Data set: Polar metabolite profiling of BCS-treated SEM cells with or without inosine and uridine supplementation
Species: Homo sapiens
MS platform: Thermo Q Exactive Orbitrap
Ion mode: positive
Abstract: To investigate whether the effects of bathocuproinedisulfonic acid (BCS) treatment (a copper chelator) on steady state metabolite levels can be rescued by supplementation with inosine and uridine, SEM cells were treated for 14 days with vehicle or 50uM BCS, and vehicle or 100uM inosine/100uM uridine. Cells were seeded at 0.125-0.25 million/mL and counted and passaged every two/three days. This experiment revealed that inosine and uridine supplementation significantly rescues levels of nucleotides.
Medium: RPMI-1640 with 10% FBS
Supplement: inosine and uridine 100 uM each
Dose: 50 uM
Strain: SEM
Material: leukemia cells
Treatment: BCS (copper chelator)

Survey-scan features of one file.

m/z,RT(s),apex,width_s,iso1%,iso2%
275.087,584,1.4e6,5,-,-
185.092,584,1.3e6,5,-,-
239.066,584,1.3e6,6,-,-
232.081,584,1.3e6,5,-,-
289.053,584,1.3e6,22,-,-
319.077,584,1.2e6,6,-,-
257.076,584,1.2e6,5,-,-
296.097,584,1.0e6,5,-,-
322.076,584,9.9e5,5,-,-
258.110,584,8.6e5,5,-,-
260.076,584,8.5e5,5,-,-
167.081,584,8.2e5,5,-,-
203.053,590,1.5e6,11,7,-
232.042,591,1.0e6,52,8,-
317.047,591,8.5e5,14,11,-
148.060,597,4.3e6,22,-,-
347.058,597,1.9e6,28,12,3
342.102,602,1.8e6,17,12,-
447.018,606,8.4e5,14,20,-
442.062,607,2.0e6,44,14,-
136.062,607,1.1e6,7,-,-
231.011,609,7.4e6,51,7,-
226.055,609,7.3e6,17,6,2
405.009,609,2.8e6,16,12,-
584.088,609,1.8e6,14,18,5
422.035,609,1.1e6,19,9,-
212.095,613,1.1e7,190,-,-
291.129,614,2.2e6,14,11,-
737.993,615,2.2e6,19,29,-
136.062,615,2.0e6,21,6,-
508.003,616,1.2e7,21,12,3
529.971,616,3.9e6,21,23,15
570.998,616,2.0e6,20,27,16
213.098,619,8.3e5,183,-,-
382.078,622,2.1e6,25,14,3
365.068,630,8.8e5,19,-,-
277.102,634,1.4e6,13,12,-
305.097,636,4.7e6,15,12,2
327.079,637,2.8e6,14,10,3
242.642,637,1.1e6,19,24,-
165.088,646,1.2e6,30,-,-
262.050,666,1.8e6,74,-,-
248.076,669,9.9e5,13,9,-
428.083,674,1.5e6,21,14,4
201.039,678,1.4e6,18,9,-
484.975,686,3.0e6,19,11,-
502.002,686,2.1e6,18,10,4
506.945,686,1.2e6,20,25,18
384.076,686,9.7e5,17,14,4
547.972,687,1.2e6,18,24,15
171.149,704,1.4e6,67,-,-
361.039,707,1.0e6,20,13,-
483.991,710,1.3e6,24,11,-
402.087,718,8.9e5,15,14,4
156.077,741,2.6e6,43,-,-
133.097,741,1.2e6,23,-,-
366.066,765,1.1e6,19,15,3
156.077,773,2.9e6,61,-,-
165.088,779,4.6e6,126,-,-
171.149,781,1.4e6,35,-,-
344.058,787,7.3e6,13,12,3
322.076,787,6.2e6,12,12,2
360.032,787,1.3e6,14,31,7
147.113,804,1.3e6,24,6,-
130.086,804,1.3e6,24,7,-
155.127,806,3.7e6,24,-,-
137.103,806,2.1e6,22,-,-
130.050,821,3.5e6,5,-,-
147.076,821,2.5e6,5,-,-
166.071,821,1.7e6,5,-,-
185.092,821,1.3e6,5,-,-
148.060,821,1.1e6,5,-,-
116.071,821,8.3e5,5,-,-
124.087,832,1.7e6,479,-,-
157.170,835,1.1e6,139,11,-
175.119,839,6.8e7,31,7,-
185.127,843,2.2e7,31,0,-
176.116,843,1.0e6,29,-,-
184.124,843,8.9e5,31,-,-
130.050,844,2.4e6,6,5,-
147.076,844,2.3e6,5,-,-
249.108,844,1.8e6,6,-,-
116.070,844,1.5e6,5,-,-
247.092,844,1.1e6,5,-,-
166.071,844,9.4e5,5,-,-
171.149,849,1.5e6,134,-,-
130.050,894,1.2e6,5,6,-
156.077,914,1.7e6,79,-,-
171.149,958,1.4e6,92,-,-
175.119,966,1.6e6,17,-,-
175.119,980,1.3e6,33,-,-
165.087,1009,1.5e6,32,-,-
128.953,1018,1.0e6,34,-,-
128.953,1026,1.7e6,9,-,-
171.149,1030,1.3e6,12,-,-
128.953,1037,2.6e6,11,-,-
